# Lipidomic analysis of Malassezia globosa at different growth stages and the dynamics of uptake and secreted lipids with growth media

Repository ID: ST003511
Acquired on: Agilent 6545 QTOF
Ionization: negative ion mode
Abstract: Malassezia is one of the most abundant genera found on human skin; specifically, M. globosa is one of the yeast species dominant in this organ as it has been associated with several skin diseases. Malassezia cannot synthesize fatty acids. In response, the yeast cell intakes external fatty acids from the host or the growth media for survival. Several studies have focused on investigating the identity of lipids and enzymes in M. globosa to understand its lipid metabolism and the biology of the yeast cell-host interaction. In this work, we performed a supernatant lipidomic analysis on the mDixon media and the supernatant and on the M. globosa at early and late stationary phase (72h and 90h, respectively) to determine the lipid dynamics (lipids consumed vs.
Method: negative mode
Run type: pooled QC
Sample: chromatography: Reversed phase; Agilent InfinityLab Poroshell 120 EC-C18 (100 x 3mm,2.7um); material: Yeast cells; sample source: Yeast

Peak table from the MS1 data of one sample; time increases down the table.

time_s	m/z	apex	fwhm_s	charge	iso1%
239	879.612	1.6e3	5	1	51
239	225.795	1.2e3	6	-	-
240	161.004	1.0e3	3	-	-
240	220.027	1.2e3	6	-	-
240	116.026	1.1e3	3	-	-
241	299.260	1.7e3	3	-	-
241	221.024	1.2e3	11	-	-
243	174.828	1.5e3	29	-	-
243	473.285	2.3e3	3	1	38
243	218.031	1.0e3	6	-	-
245	107.025	1.6e3	3	-	-
245	386.242	1.2e3	4	-	-
245	359.244	1.1e3	3	-	-
246	385.241	2.1e3	4	-	-
246	297.226	1.6e3	4	-	-
246	387.238	1.3e3	7	-	-
247	384.243	1.8e3	2	-	-
247	343.232	1.7e3	3	-	-
247	175.021	1.1e3	7	-	-
249	168.836	2.4e3	15	-	-
249	176.020	1.2e3	2	-	-
250	116.025	1.6e3	2	-	-
251	248.025	1.3e3	6	-	-
252	114.936	1.1e3	2	-	-
252	201.022	1.4e3	4	-	-
252	177.017	1.0e3	4	-	-
253	315.255	3.0e3	4	1	30
254	452.282	1.7e3	4	1	39
254	425.289	1.4e3	3	-	-
254	496.290	1.0e3	4	-	-
254	699.533	1.0e3	3	1	62
254	677.549	2.8e3	3	1	46
254	426.286	2.4e3	4	1	39
254	423.249	1.5e3	5	-	-
254	364.268	1.4e3	4	-	-
255	374.248	2.2e3	3	-	-
255	406.259	2.2e3	4	1	29
255	401.267	2.2e3	4	1	34
255	382.279	2.1e3	3	1	35
255	501.111	1.8e3	4	-	-
255	452.265	1.7e3	2	-	-
255	499.113	1.7e3	4	-	-
257	105.017	1.2e3	5	-	-
257	174.007	1.2e3	6	-	-
258	182.989	1.3e3	8	-	-
259	119.025	1.4e3	9	-	-
261	175.004	1.5e3	4	-	-
261	175.021	1.1e3	5	-	-
262	284.269	1.5e3	11	-	-
262	403.308	1.7e3	5	-	-
265	113.003	1.2e3	6	-	-
266	327.275	1.7e3	3	-	-
266	246.027	1.2e3	4	-	-
267	219.030	1.2e3	5	-	-
267	161.005	1.4e3	2	-	-
267	174.024	1.1e3	2	-	-
268	169.834	2.6e3	4	-	-
269	233.008	1.5e3	2	-	-
271	179.014	1.0e3	2	-	-
272	109.041	1.5e3	4	-	-
273	116.025	1.6e3	7	-	-
273	221.024	1.4e3	3	-	-
275	218.032	1.4e3	1	-	-
277	369.245	1.1e3	4	-	-
278	339.201	1.8e3	7	1	38
279	220.027	1.2e3	6	-	-
280	411.257	1.1e3	4	-	-
281	127.897	1.1e3	2	-	-
289	157.015	2.0e3	3	-	-
289	247.026	1.3e3	3	-	-
290	352.287	1.1e3	5	-	-
290	232.013	1.1e3	7	-	-
292	129.021	1.3e3	4	-	-
293	177.017	1.2e3	2	-	-
294	157.015	2.4e3	4	-	-
294	223.798	1.4e3	15	-	-
294	167.836	1.5e3	9	-	-
294	182.988	1.5e3	4	-	-
294	157.871	1.2e3	4	-	-
296	249.021	1.6e3	2	-	-
297	352.287	2.9e3	4	-	-
297	838.586	2.0e3	4	1	73
298	109.041	1.2e3	7	-	-
300	414.302	1.4e3	3	-	-
300	1339.822	1.0e3	15	-	-
304	161.004	1.1e3	3	-	-
305	147.009	1.0e3	5	-	-
305	171.831	1.5e3	1	-	-
307	247.024	1.3e3	5	-	-
308	838.585	1.4e3	4	1	48
308	249.021	1.6e3	15	-	-
309	174.828	1.5e3	2	-	-
310	146.965	1.1e3	3	-	-
316	187.003	1.1e3	8	-	-
316	107.025	1.6e3	4	-	-
318	302.222	1.6e3	2	-	-
321	220.027	1.5e3	3	-	-
322	174.007	1.4e3	5	-	-
322	175.021	1.3e3	2	-	-
323	225.795	1.2e3	2	-	-
